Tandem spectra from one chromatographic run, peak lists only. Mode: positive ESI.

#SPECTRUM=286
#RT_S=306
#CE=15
[279.0921]=100
[201.0457]=89
[219.0556]=41
[140.0680]=21
[280.0956]=19
[72.9371]=18
[105.0337]=16
[375.2141]=15
[215.1246]=15
[131.9745]=14
[389.1380]=13
[173.0514]=12
[371.1302]=11
[131.0860]=10
[180.8879]=9
[113.9635]=9
[349.1825]=8
[118.0851]=8
[174.9836]=8
[202.0479]=8
[120.0246]=8
[84.9596]=8

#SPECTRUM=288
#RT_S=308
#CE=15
[279.0934]=100
[201.0466]=62
[219.0559]=27
[375.2129]=17
[140.0681]=16
[280.0966]=14
[215.1253]=14
[72.9371]=12
[202.0490]=10
[371.1323]=9
[173.0513]=9
[105.0332]=8
[143.0857]=8
[91.0536]=8
[128.0616]=7
[129.0694]=7
[174.9846]=6
[389.1429]=6
[180.8873]=6
[113.9638]=5
[186.9347]=5
[253.1942]=5

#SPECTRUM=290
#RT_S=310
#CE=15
[279.0921]=100
[201.0464]=96
[219.0566]=31
[140.0681]=30
[280.0955]=29
[375.2135]=20
[113.9635]=19
[393.2103]=14
[72.9370]=14
[173.0519]=13
[141.0703]=13
[299.2004]=12
[105.0337]=12
[129.0692]=12
[170.9145]=12
[389.1377]=12
[131.0846]=11
[371.1308]=11
[91.0540]=10
[84.9598]=10
[131.9741]=10
[128.0620]=10

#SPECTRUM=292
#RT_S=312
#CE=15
[279.0922]=100
[201.0461]=81
[393.2088]=76
[219.0578]=27
[140.0684]=24
[280.0942]=24
[215.1247]=21
[174.9848]=17
[173.0509]=16
[371.1294]=16
[72.9374]=15
[105.0337]=13
[394.2119]=13
[299.1992]=12
[172.8612]=11
[141.0694]=11
[202.0483]=11
[131.0864]=11
[453.2301]=10
[389.1440]=10
[129.0697]=10
[375.2117]=10

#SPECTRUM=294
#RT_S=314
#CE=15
[279.0921]=100
[393.2076]=92
[201.0457]=86
[375.2121]=25
[219.0564]=24
[435.2193]=22
[140.0689]=22
[280.0971]=21
[394.2112]=19
[202.0503]=18
[72.9377]=15
[371.1321]=14
[89.0589]=14
[299.1979]=14
[215.1231]=13
[173.0512]=13
[169.1011]=13
[409.1845]=12
[168.9258]=11
[84.9597]=11
[129.0693]=10
[131.9741]=10

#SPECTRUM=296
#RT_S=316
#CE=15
[279.0928]=100
[201.0467]=97
[140.0687]=34
[393.2087]=33
[375.2142]=24
[219.0570]=22
[173.0515]=20
[105.0339]=20
[280.0958]=19
[435.2163]=19
[72.9373]=17
[215.1250]=15
[168.9249]=14
[371.1285]=14
[299.2006]=12
[113.9628]=12
[453.2277]=12
[202.0493]=11
[389.1416]=11
[394.2133]=11
[105.0699]=11
[208.8829]=11

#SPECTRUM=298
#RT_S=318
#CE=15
[279.0924]=100
[201.0462]=66
[219.0580]=29
[140.0681]=21
[375.2133]=17
[280.0958]=15
[299.1997]=14
[371.1288]=14
[215.1263]=13
[129.0695]=12
[202.0498]=12
[105.0340]=11
[435.2167]=11
[84.9594]=11
[72.9365]=10
[173.0520]=10
[453.2280]=10
[131.0845]=10
[97.0079]=9
[171.0352]=9
[393.2098]=9
[174.9831]=9

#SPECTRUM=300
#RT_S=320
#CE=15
[279.0927]=100
[201.0459]=59
[140.0677]=18
[280.0962]=17
[219.0559]=16
[299.1992]=12
[375.2117]=12
[105.0333]=11
[72.9369]=10
[389.1376]=10
[173.0496]=10
[202.0489]=9
[371.1288]=9
[393.2082]=8
[219.0517]=8
[155.0847]=7
[91.0543]=7
[188.9234]=7
[174.9853]=7
[172.8613]=7
[131.9746]=7
[119.0859]=7

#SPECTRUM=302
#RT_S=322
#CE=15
[279.0918]=100
[201.0464]=90
[219.0562]=27
[375.2124]=23
[371.1292]=22
[140.0678]=22
[72.9370]=20
[389.1415]=17
[105.0333]=15
[280.0962]=14
[117.0702]=13
[91.0547]=12
[393.2059]=11
[174.9852]=11
[299.2007]=11
[105.0700]=11
[173.0493]=10
[141.0678]=10
[215.1251]=9
[131.0843]=9
[113.9647]=8
[133.1014]=8

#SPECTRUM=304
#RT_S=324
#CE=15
[279.0923]=100
[201.0461]=67
[219.0561]=28
[140.0688]=22
[129.0701]=21
[375.2128]=21
[371.1287]=20
[389.1401]=14
[113.9639]=14
[141.0703]=13
[202.0479]=13
[299.1985]=13
[173.0520]=12
[131.0854]=12
[280.0928]=10
[105.0700]=10
[280.0991]=9
[186.9362]=9
[157.1012]=9
[72.9371]=8
[117.0694]=8
[131.9742]=8

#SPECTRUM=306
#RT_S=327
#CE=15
[279.0922]=100
[201.0460]=82
[375.2132]=24
[219.0563]=21
[140.0677]=19
[280.0957]=18
[91.0538]=17
[129.0701]=16
[371.1274]=15
[299.1981]=14
[174.9841]=14
[72.9372]=13
[389.1385]=13
[202.0491]=11
[173.0970]=11
[173.0516]=10
[131.9748]=10
[143.0860]=10
[131.0858]=10
[159.0808]=10
[105.0332]=9
[437.2285]=9

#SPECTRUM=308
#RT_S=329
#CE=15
[437.2332]=100
[279.0921]=78
[201.0458]=56
[438.2383]=25
[219.0569]=19
[375.2115]=17
[72.9368]=17
[299.1993]=14
[453.2072]=13
[280.0948]=13
[89.0604]=13
[371.1299]=13
[140.0674]=11
[91.0547]=10
[131.0857]=10
[479.2436]=10
[133.0852]=10
[141.0713]=10
[117.0696]=9
[131.9743]=9
[389.1375]=9
[317.2102]=9

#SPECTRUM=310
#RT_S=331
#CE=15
[279.0920]=100
[201.0463]=74
[437.2333]=66
[375.2112]=28
[453.2074]=22
[371.1270]=20
[219.0565]=20
[105.0708]=19
[389.1413]=18
[280.0977]=17
[140.0678]=16
[173.0506]=16
[497.2540]=16
[299.1993]=14
[131.0861]=14
[129.0697]=13
[438.2369]=12
[72.9372]=12
[113.9640]=12
[174.9846]=12
[91.0548]=10
[141.0702]=10

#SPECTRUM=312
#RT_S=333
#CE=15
[279.0932]=100
[201.0454]=69
[437.2347]=43
[375.2142]=29
[371.1295]=24
[219.0561]=24
[280.0945]=23
[389.1398]=23
[173.0509]=20
[299.1981]=19
[131.0855]=18
[140.0677]=15
[119.0864]=14
[113.9639]=14
[202.0484]=13
[174.9835]=12
[129.0700]=12
[72.9370]=12
[155.0848]=10
[281.1903]=9
[105.0700]=9
[93.0700]=9

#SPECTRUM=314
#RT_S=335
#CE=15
[279.0927]=100
[201.0466]=94
[375.2141]=34
[219.0573]=28
[371.1293]=28
[389.1394]=26
[437.2321]=24
[299.1997]=23
[72.9367]=21
[140.0686]=20
[173.0512]=18
[141.0690]=18
[174.9854]=17
[129.0700]=16
[202.0486]=14
[91.0541]=13
[183.1168]=13
[169.0999]=13
[105.0696]=13
[131.0847]=13
[145.1010]=12
[280.0986]=11

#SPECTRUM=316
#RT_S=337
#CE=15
[279.0925]=100
[201.0468]=61
[375.2130]=37
[219.0572]=33
[299.2004]=28
[280.0972]=21
[371.1299]=21
[140.0685]=19
[389.1407]=18
[281.1884]=17
[437.2356]=16
[129.0700]=15
[72.9374]=15
[173.0514]=15
[84.9595]=13
[117.0702]=13
[91.0541]=12
[105.0699]=12
[113.9639]=12
[172.8632]=11
[174.9840]=11
[105.0329]=10

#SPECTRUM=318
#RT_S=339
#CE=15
[279.0917]=100
[201.0462]=68
[219.0565]=41
[375.2115]=40
[371.1287]=34
[299.1992]=29
[140.0680]=26
[389.1391]=23
[280.0959]=20
[72.9373]=19
[141.0691]=18
[131.0863]=17
[169.1015]=16
[105.0703]=16
[155.0854]=15
[91.0546]=15
[129.0689]=14
[145.1019]=14
[281.1923]=13
[174.9857]=12
[187.1103]=12
[173.0509]=12

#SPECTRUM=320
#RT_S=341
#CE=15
[279.0925]=100
[201.0456]=75
[375.2123]=40
[219.0565]=34
[371.1313]=32
[389.1370]=29
[299.2002]=24
[280.0961]=23
[140.0684]=21
[131.0851]=19
[91.0546]=19
[129.0703]=19
[145.1015]=18
[72.9370]=17
[141.0697]=16
[105.0325]=14
[541.2815]=13
[105.0702]=13
[173.0511]=13
[174.9849]=13
[128.0630]=12
[155.0859]=12

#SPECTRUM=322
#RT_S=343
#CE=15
[481.2602]=100
[279.0920]=71
[201.0464]=48
[375.2130]=26
[482.2647]=24
[219.0575]=19
[497.2344]=16
[371.1283]=15
[389.1411]=15
[140.0678]=14
[117.0700]=13
[299.1998]=13
[541.2842]=12
[131.0853]=12
[91.0545]=11
[72.9376]=11
[317.2106]=11
[523.2678]=11
[280.0974]=10
[129.0695]=10
[119.0858]=10
[155.0838]=10

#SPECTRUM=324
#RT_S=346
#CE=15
[279.0922]=100
[481.2598]=93
[201.0460]=69
[375.2136]=46
[299.2007]=30
[371.1290]=30
[389.1393]=27
[219.0570]=21
[140.0677]=19
[281.1897]=18
[131.0851]=18
[129.0697]=18
[280.0957]=18
[169.1008]=15
[141.0704]=14
[482.2666]=14
[89.0597]=14
[174.9838]=14
[155.0856]=14
[202.0500]=14
[359.1777]=14
[375.2061]=14

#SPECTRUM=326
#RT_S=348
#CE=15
[279.0925]=100
[201.0464]=88
[375.2136]=43
[299.1984]=34
[389.1408]=34
[219.0559]=33
[481.2592]=32
[280.0962]=26
[371.1313]=26
[140.0680]=23
[131.0854]=22
[91.0541]=21
[169.1025]=20
[141.0706]=18
[145.1006]=18
[143.0849]=17
[129.0687]=17
[105.0700]=16
[281.1892]=16
[173.0506]=15
[113.9635]=15
[119.0854]=14

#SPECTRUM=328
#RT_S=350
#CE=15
[279.0919]=100
[201.0466]=88
[375.2109]=41
[371.1287]=41
[131.0860]=36
[389.1396]=34
[481.2591]=30
[219.0563]=30
[129.0701]=29
[280.0969]=23
[155.0856]=22
[72.9375]=21
[169.1009]=21
[105.0695]=19
[91.0550]=18
[140.0686]=18
[376.2177]=18
[299.1964]=17
[117.0691]=16
[143.0848]=16
[281.1891]=16
[388.1307]=15

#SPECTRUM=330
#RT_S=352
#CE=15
[279.0921]=100
[201.0461]=92
[375.2138]=53
[299.1997]=43
[389.1384]=35
[371.1287]=33
[129.0701]=21
[281.1888]=21
[72.9368]=20
[280.0953]=19
[141.0698]=19
[219.0560]=19
[143.0852]=19
[173.0962]=18
[140.0676]=17
[119.0850]=17
[91.0542]=17
[145.1008]=16
[117.0703]=16
[388.1316]=16
[131.0852]=16
[171.1174]=15

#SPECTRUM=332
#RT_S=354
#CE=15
[279.0917]=100
[201.0458]=77
[375.2133]=57
[371.1288]=40
[299.2003]=35
[389.1379]=31
[280.0949]=29
[129.0691]=28
[140.0681]=25
[91.0544]=22
[145.1010]=22
[131.0857]=21
[143.0855]=19
[219.0553]=19
[105.0698]=18
[174.9842]=17
[173.0505]=17
[119.0853]=17
[117.0699]=16
[585.3047]=16
[567.2986]=16
[271.2049]=16

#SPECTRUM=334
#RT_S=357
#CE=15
[525.2862]=100
[279.0925]=67
[201.0462]=58
[375.2133]=38
[371.1288]=29
[526.2889]=27
[299.1999]=23
[389.1385]=22
[129.0691]=18
[140.0680]=18
[541.2585]=18
[585.3076]=15
[219.0568]=14
[133.0865]=14
[183.1162]=14
[169.1004]=13
[280.0969]=13
[72.9368]=13
[91.0541]=13
[105.0696]=12
[173.0519]=12
[141.0702]=12

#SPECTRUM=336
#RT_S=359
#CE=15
[525.2851]=100
[279.0923]=69
[201.0456]=59
[375.2117]=45
[371.1284]=41
[389.1398]=35
[299.2000]=28
[131.0855]=25
[541.2592]=24
[91.0541]=19
[219.0563]=19
[140.0683]=18
[155.0849]=17
[129.0687]=16
[72.9372]=15
[281.1887]=15
[141.0700]=14
[169.1014]=14
[117.0706]=13
[119.0844]=13
[183.1164]=13
[317.2103]=13

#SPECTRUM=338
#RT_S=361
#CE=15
[201.0459]=100
[279.0918]=96
[375.2139]=68
[525.2859]=64
[299.1995]=60
[389.1401]=59
[371.1302]=50
[219.0556]=43
[155.0858]=32
[281.1899]=30
[129.0696]=28
[131.0852]=27
[145.1015]=26
[140.0679]=26
[388.1317]=25
[105.0699]=25
[141.0693]=24
[169.1020]=24
[143.0856]=24
[157.1022]=22
[91.0546]=22
[117.0702]=21

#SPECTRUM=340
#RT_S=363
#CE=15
[279.0926]=100
[201.0462]=81
[375.2127]=80
[299.1998]=68
[371.1293]=59
[389.1403]=53
[155.0851]=32
[525.2865]=27
[131.0849]=24
[219.0567]=24
[129.0701]=23
[169.1004]=23
[91.0545]=21
[141.0701]=21
[143.0855]=20
[117.0705]=20
[174.9854]=18
[105.0699]=18
[281.1880]=18
[145.1007]=18
[391.1766]=17
[317.2104]=17

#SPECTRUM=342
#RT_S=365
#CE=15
[201.0460]=100
[375.2122]=99
[279.0922]=92
[371.1296]=82
[389.1395]=67
[299.2007]=64
[281.1904]=39
[129.0692]=37
[131.0853]=36
[169.1018]=35
[117.0697]=32
[91.0544]=30
[155.0851]=30
[140.0683]=28
[271.2054]=26
[141.0701]=25
[377.1893]=24
[219.0568]=24
[317.2100]=23
[105.0701]=23
[183.1174]=22
[376.2178]=22

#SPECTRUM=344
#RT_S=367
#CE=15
[569.3131]=100
[375.2115]=62
[279.0916]=58
[299.1998]=49
[201.0451]=45
[371.1287]=45
[389.1393]=37
[570.3142]=27
[129.0697]=25
[91.0540]=22
[281.1891]=21
[317.2103]=21
[155.0857]=21
[169.1013]=21
[131.0858]=21
[140.0677]=20
[219.0559]=19
[105.0695]=16
[143.0850]=16
[89.0590]=15
[319.1340]=14
[280.0944]=14

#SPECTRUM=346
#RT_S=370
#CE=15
[569.3106]=100
[375.2116]=81
[279.0923]=73
[389.1391]=66
[371.1285]=63
[201.0456]=57
[299.1998]=56
[451.2485]=34
[129.0699]=30
[585.2864]=29
[131.0847]=28
[91.0538]=26
[281.1887]=25
[317.2097]=24
[359.1790]=23
[219.0568]=22
[145.1014]=21
[141.0689]=21
[183.1149]=21
[570.3153]=21
[155.0853]=20
[376.2153]=20

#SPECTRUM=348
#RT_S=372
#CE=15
[375.2129]=100
[371.1287]=80
[279.0913]=77
[389.1381]=68
[201.0460]=65
[299.1996]=54
[169.1010]=43
[129.0689]=39
[155.0848]=36
[317.2113]=35
[131.0860]=34
[91.0541]=32
[451.2491]=30
[569.3134]=27
[145.1008]=27
[143.0855]=26
[281.1888]=26
[157.1012]=26
[105.0702]=25
[376.2150]=25
[359.1804]=25
[141.0697]=25

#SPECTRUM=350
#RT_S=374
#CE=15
[375.2125]=100
[389.1393]=82
[279.0924]=77
[371.1293]=70
[299.1989]=66
[201.0461]=59
[131.0851]=42
[129.0697]=39
[281.1884]=38
[105.0696]=36
[117.0698]=33
[141.0692]=33
[155.0846]=32
[169.1007]=32
[91.0540]=31
[145.1008]=30
[157.1011]=27
[159.0802]=25
[119.0860]=23
[183.1156]=23
[359.1768]=23
[143.0848]=22

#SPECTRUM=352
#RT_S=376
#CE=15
[375.2132]=100
[613.3384]=90
[389.1391]=75
[279.0922]=68
[371.1288]=64
[299.1995]=59
[201.0455]=59
[129.0700]=34
[131.0853]=31
[317.2108]=30
[614.3416]=29
[141.0692]=28
[359.1795]=27
[143.0853]=26
[91.0543]=26
[155.0858]=26
[117.0698]=25
[376.2158]=25
[183.1167]=25
[169.1005]=24
[105.0699]=24
[281.1889]=24

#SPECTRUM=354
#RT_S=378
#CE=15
[375.2124]=100
[389.1388]=81
[371.1297]=70
[613.3389]=66
[299.1989]=61
[279.0925]=59
[201.0456]=51
[129.0699]=38
[131.0854]=36
[145.1010]=35
[281.1888]=35
[169.1011]=32
[155.0847]=32
[141.0694]=31
[105.0698]=29
[91.0539]=29
[388.1320]=29
[359.1792]=28
[183.1165]=28
[317.2094]=28
[117.0695]=26
[143.0852]=25

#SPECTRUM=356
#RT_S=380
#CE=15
[375.2130]=100
[371.1286]=76
[389.1394]=75
[299.1985]=53
[279.0920]=51
[201.0456]=41
[131.0855]=34
[129.0697]=34
[281.1899]=34
[155.0849]=33
[141.0697]=32
[117.0698]=31
[169.1010]=30
[495.2757]=29
[317.2097]=29
[105.0699]=28
[91.0542]=28
[145.1011]=24
[388.1321]=23
[359.1788]=23
[391.1793]=21
[119.0853]=21

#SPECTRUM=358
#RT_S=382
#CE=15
[375.2125]=100
[389.1388]=83
[371.1281]=72
[299.1991]=60
[657.3636]=57
[279.0925]=48
[201.0457]=37
[155.0853]=35
[129.0697]=33
[131.0854]=32
[281.1896]=31
[169.1006]=31
[105.0695]=28
[145.1011]=28
[141.0702]=27
[317.2094]=27
[91.0541]=27
[319.1330]=26
[143.0849]=25
[376.2159]=25
[388.1319]=24
[117.0697]=23

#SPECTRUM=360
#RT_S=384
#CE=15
[375.2126]=100
[371.1287]=80
[389.1393]=73
[299.1990]=59
[657.3639]=38
[317.2098]=32
[279.0923]=32
[129.0694]=31
[131.0852]=31
[281.1893]=30
[155.0853]=29
[201.0456]=29
[169.1004]=28
[141.0694]=27
[319.1332]=26
[117.0698]=26
[105.0696]=25
[388.1308]=24
[91.0539]=24
[145.1006]=24
[143.0853]=22
[183.1161]=21

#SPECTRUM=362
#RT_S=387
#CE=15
[375.2127]=100
[371.1296]=80
[389.1392]=80
[299.1996]=65
[131.0851]=37
[701.3894]=35
[129.0695]=32
[281.1892]=31
[155.0850]=31
[317.2095]=28
[169.1006]=27
[279.0927]=27
[539.3004]=27
[319.1343]=27
[117.0699]=26
[145.1008]=25
[91.0540]=24
[201.0454]=24
[141.0695]=23
[105.0695]=23
[143.0852]=23
[376.2161]=21

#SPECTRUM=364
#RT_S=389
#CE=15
[375.2129]=100
[389.1392]=77
[371.1298]=72
[299.1995]=53
[131.0852]=31
[281.1891]=29
[129.0696]=28
[317.2099]=28
[155.0851]=28
[169.1006]=26
[279.0917]=23
[105.0699]=23
[141.0698]=23
[388.1322]=23
[319.1343]=22
[145.1008]=22
[701.3895]=21
[183.1163]=21
[143.0855]=20
[201.0458]=20
[91.0542]=19
[359.1786]=19

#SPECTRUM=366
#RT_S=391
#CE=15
[375.2126]=100
[371.1288]=71
[389.1387]=65
[299.1989]=54
[131.0853]=31
[129.0698]=29
[155.0851]=28
[281.1891]=26
[745.4151]=25
[319.1340]=25
[317.2098]=24
[169.1004]=23
[105.0697]=23
[388.1320]=21
[117.0699]=20
[145.1010]=20
[141.0697]=20
[91.0542]=20
[376.2156]=20
[183.1166]=18
[359.1784]=17
[279.0919]=17

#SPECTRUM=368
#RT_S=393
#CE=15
[375.2125]=100
[389.1389]=72
[371.1287]=70
[299.1992]=55
[281.1891]=27
[169.1006]=26
[155.0852]=25
[129.0695]=25
[319.1345]=25
[131.0851]=24
[317.2101]=22
[141.0698]=22
[376.2151]=21
[117.0698]=21
[145.1011]=20
[143.0852]=19
[183.1163]=19
[105.0697]=19
[723.3481]=19
[91.0544]=18
[722.3452]=18
[372.1324]=16

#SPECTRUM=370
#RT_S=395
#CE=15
[375.2123]=100
[371.1292]=85
[389.1391]=76
[299.1995]=63
[319.1349]=29
[155.0854]=28
[131.0853]=27
[723.3516]=26
[169.1008]=26
[281.1890]=26
[129.0697]=25
[317.2096]=24
[145.1010]=23
[141.0698]=22
[376.2160]=22
[722.3447]=21
[117.0697]=21
[105.0698]=20
[390.1425]=19
[372.1321]=19
[91.0543]=19
[388.1320]=18

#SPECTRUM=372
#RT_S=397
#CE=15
[375.2128]=100
[389.1392]=76
[371.1290]=74
[299.1998]=58
[723.3502]=30
[281.1889]=27
[129.0695]=26
[131.0852]=26
[319.1347]=26
[155.0851]=25
[317.2099]=24
[169.1011]=23
[722.3445]=21
[376.2162]=20
[105.0698]=20
[145.1008]=19
[117.0697]=19
[91.0541]=19
[407.1496]=19
[141.0697]=19
[271.2050]=18
[183.1161]=18

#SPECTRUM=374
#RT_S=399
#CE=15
[375.2126]=100
[389.1392]=85
[371.1289]=75
[299.1996]=53
[723.3509]=36
[722.3443]=29
[319.1344]=27
[317.2098]=26
[281.1890]=26
[131.0853]=25
[129.0697]=24
[155.0852]=24
[169.1007]=23
[145.1009]=20
[91.0539]=19
[117.0695]=19
[105.0698]=19
[376.2164]=18
[372.1321]=18
[141.0697]=18
[390.1418]=18
[271.2049]=17

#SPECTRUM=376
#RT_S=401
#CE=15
[375.2128]=100
[389.1392]=85
[371.1291]=82
[299.1994]=59
[723.3511]=40
[722.3445]=31
[281.1889]=30
[319.1344]=29
[131.0854]=27
[129.0698]=27
[317.2102]=25
[155.0854]=25
[169.1009]=23
[141.0695]=21
[145.1012]=21
[105.0698]=21
[372.1325]=19
[376.2155]=19
[91.0541]=18
[390.1424]=18
[117.0698]=18
[271.2044]=18

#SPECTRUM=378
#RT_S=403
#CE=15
[375.2126]=100
[389.1392]=86
[371.1286]=84
[299.1993]=57
[723.3505]=40
[131.0853]=29
[722.3445]=29
[281.1890]=29
[319.1344]=28
[129.0696]=28
[155.0853]=25
[169.1007]=25
[317.2097]=23
[145.1009]=20
[693.3913]=19
[390.1418]=19
[141.0695]=19
[105.0698]=19
[407.1491]=18
[391.1772]=18
[117.0697]=18
[91.0540]=18

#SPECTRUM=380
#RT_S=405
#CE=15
[375.2125]=100
[371.1289]=90
[389.1393]=89
[299.1994]=60
[723.3499]=40
[722.3436]=33
[319.1342]=32
[281.1892]=30
[131.0853]=28
[129.0698]=27
[317.2099]=25
[155.0851]=25
[169.1006]=22
[390.1420]=21
[145.1008]=20
[141.0696]=20
[391.1783]=19
[372.1320]=19
[143.0853]=19
[376.2156]=19
[693.3915]=19
[407.1496]=18

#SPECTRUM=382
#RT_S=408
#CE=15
[375.2127]=100
[389.1393]=99
[371.1291]=97
[299.1995]=65
[723.3515]=48
[722.3453]=37
[319.1344]=35
[281.1888]=32
[131.0854]=31
[129.0699]=29
[317.2098]=28
[169.1008]=27
[155.0853]=26
[390.1424]=22
[145.1009]=22
[372.1327]=22
[117.0699]=22
[693.3914]=21
[391.1778]=20
[373.1667]=20
[407.1500]=20
[141.0697]=20

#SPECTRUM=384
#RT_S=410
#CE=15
[375.2128]=100
[389.1396]=97
[371.1291]=96
[299.1997]=65
[723.3515]=57
[722.3452]=44
[319.1343]=35
[281.1891]=31
[317.2102]=30
[129.0697]=28
[131.0854]=28
[169.1009]=25
[155.0852]=24
[693.3918]=23
[372.1325]=23
[743.4001]=22
[390.1426]=21
[117.0697]=21
[145.1010]=20
[141.0698]=20
[183.1164]=20
[271.2047]=19

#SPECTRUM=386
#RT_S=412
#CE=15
[389.1395]=100
[371.1294]=99
[375.2128]=96
[299.1997]=67
[723.3510]=58
[722.3455]=45
[319.1343]=36
[281.1893]=33
[317.2103]=30
[131.0855]=30
[129.0696]=29
[169.1008]=28
[155.0853]=27
[693.3918]=23
[390.1430]=23
[759.3740]=23
[141.0697]=23
[145.1010]=22
[743.4003]=22
[372.1325]=21
[724.3547]=21
[373.1671]=20

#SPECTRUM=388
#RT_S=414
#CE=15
[389.1396]=100
[371.1291]=95
[375.2130]=91
[299.1997]=65
[723.3517]=56
[722.3452]=42
[319.1345]=36
[281.1893]=32
[317.2106]=28
[131.0854]=28
[155.0852]=27
[129.0698]=26
[169.1009]=24
[390.1429]=22
[372.1320]=22
[145.1008]=21
[743.4007]=21
[759.3743]=21
[693.3920]=20
[391.1782]=20
[724.3557]=20
[141.0696]=19

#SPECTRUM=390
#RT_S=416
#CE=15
[389.1392]=100
[371.1291]=98
[375.2126]=92
[299.1995]=69
[723.3507]=60
[722.3450]=48
[319.1341]=35
[281.1891]=33
[131.0854]=30
[317.2096]=28
[155.0851]=28
[129.0697]=28
[169.1009]=28
[743.3993]=24
[372.1322]=23
[390.1429]=22
[145.1008]=22
[759.3737]=22
[693.3912]=22
[117.0697]=21
[105.0698]=20
[141.0697]=20

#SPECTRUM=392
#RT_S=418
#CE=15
[389.1395]=100
[371.1291]=93
[375.2129]=92
[299.1998]=71
[723.3511]=61
[722.3453]=46
[319.1343]=35
[281.1892]=35
[317.2102]=30
[131.0855]=30
[129.0696]=28
[155.0852]=28
[169.1009]=25
[743.4000]=24
[759.3742]=24
[145.1010]=23
[724.3547]=22
[141.0697]=22
[372.1327]=22
[117.0697]=21
[693.3915]=21
[391.1777]=21

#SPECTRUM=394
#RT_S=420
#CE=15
[389.1397]=100
[371.1292]=95
[375.2128]=93
[299.1996]=70
[723.3511]=58
[722.3454]=46
[319.1344]=35
[281.1890]=34
[317.2101]=30
[131.0854]=29
[129.0696]=28
[155.0852]=27
[169.1008]=26
[743.4003]=22
[145.1009]=22
[390.1429]=22
[141.0698]=22
[759.3741]=21
[372.1324]=21
[724.3544]=21
[117.0699]=20
[105.0698]=20

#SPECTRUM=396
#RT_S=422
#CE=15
[389.1394]=100
[375.2126]=97
[371.1292]=94
[299.1994]=72
[723.3510]=59
[722.3450]=46
[281.1891]=36
[319.1344]=36
[317.2101]=32
[131.0854]=31
[129.0696]=29
[155.0852]=28
[169.1008]=28
[743.3994]=24
[145.1008]=23
[141.0697]=23
[390.1428]=22
[759.3737]=22
[724.3546]=21
[372.1324]=21
[117.0697]=20
[105.0698]=20

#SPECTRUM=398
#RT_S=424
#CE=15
[375.2127]=100
[389.1394]=96
[371.1289]=91
[299.1995]=73
[723.3511]=58
[722.3451]=46
[281.1892]=37
[319.1341]=35
[131.0854]=32
[317.2101]=31
[129.0696]=29
[155.0852]=28
[169.1008]=28
[145.1009]=23
[743.4005]=23
[141.0696]=23
[117.0697]=22
[759.3730]=21
[372.1323]=21
[105.0697]=21
[376.2162]=20
[724.3549]=20

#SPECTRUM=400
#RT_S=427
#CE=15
[375.2128]=100
[389.1392]=91
[371.1290]=89
[299.1996]=76
[723.3510]=49
[722.3452]=42
[281.1891]=39
[317.2102]=34
[319.1340]=33
[131.0854]=32
[169.1007]=31
[155.0850]=30
[129.0695]=30
[141.0696]=24
[145.1008]=23
[743.4009]=23
[117.0697]=22
[183.1164]=21
[391.1774]=21
[271.2048]=21
[143.0852]=21
[105.0697]=21

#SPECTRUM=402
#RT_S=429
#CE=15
[375.2129]=100
[389.1394]=86
[371.1291]=81
[299.1999]=73
[723.3511]=53
[722.3455]=43
[281.1891]=37
[319.1342]=32
[317.2103]=32
[131.0854]=32
[129.0696]=30
[155.0853]=30
[169.1007]=27
[145.1009]=24
[743.4009]=23
[141.0698]=22
[117.0697]=21
[143.0854]=21
[271.2050]=20
[376.2165]=20
[105.0698]=20
[183.1164]=20

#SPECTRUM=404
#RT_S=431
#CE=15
[375.2126]=100
[389.1393]=86
[371.1290]=79
[299.1995]=73
[723.3510]=52
[722.3451]=41
[281.1889]=36
[319.1342]=32
[131.0854]=31
[317.2102]=31
[129.0695]=30
[155.0852]=30
[169.1008]=30
[145.1009]=23
[141.0697]=23
[743.3990]=22
[117.0697]=22
[271.2048]=21
[183.1163]=20
[143.0853]=20
[376.2161]=20
[105.0697]=20

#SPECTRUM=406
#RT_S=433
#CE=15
[375.2127]=100
[389.1396]=79
[371.1292]=76
[299.1996]=73
[723.3511]=48
[722.3451]=39
[281.1892]=35
[131.0855]=31
[317.2101]=31
[129.0696]=30
[155.0852]=30
[319.1342]=28
[169.1008]=28
[145.1009]=24
[141.0697]=23
[117.0697]=21
[743.4001]=20
[271.2049]=20
[143.0853]=20
[105.0698]=20
[376.2164]=20
[183.1164]=20

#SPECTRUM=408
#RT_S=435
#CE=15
[375.2128]=100
[299.1996]=73
[389.1394]=73
[371.1291]=71
[723.3513]=47
[722.3455]=38
[281.1891]=37
[131.0854]=31
[317.2101]=31
[155.0852]=31
[169.1008]=29
[129.0695]=29
[319.1342]=27
[145.1007]=23
[141.0697]=23
[117.0697]=21
[271.2050]=21
[183.1165]=21
[743.3998]=21
[143.0852]=20
[105.0697]=20
[376.2164]=20

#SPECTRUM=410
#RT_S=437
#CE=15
[375.2131]=100
[299.2000]=73
[389.1394]=69
[371.1289]=65
[723.3513]=41
[281.1893]=37
[722.3455]=34
[131.0854]=31
[155.0851]=31
[129.0696]=30
[317.2105]=30
[169.1008]=28
[319.1340]=25
[141.0697]=23
[145.1010]=22
[271.2051]=21
[105.0698]=21
[117.0697]=20
[183.1166]=20
[143.0852]=20
[376.2169]=20
[91.0541]=19

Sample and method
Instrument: Waters SYNAPT G2-S
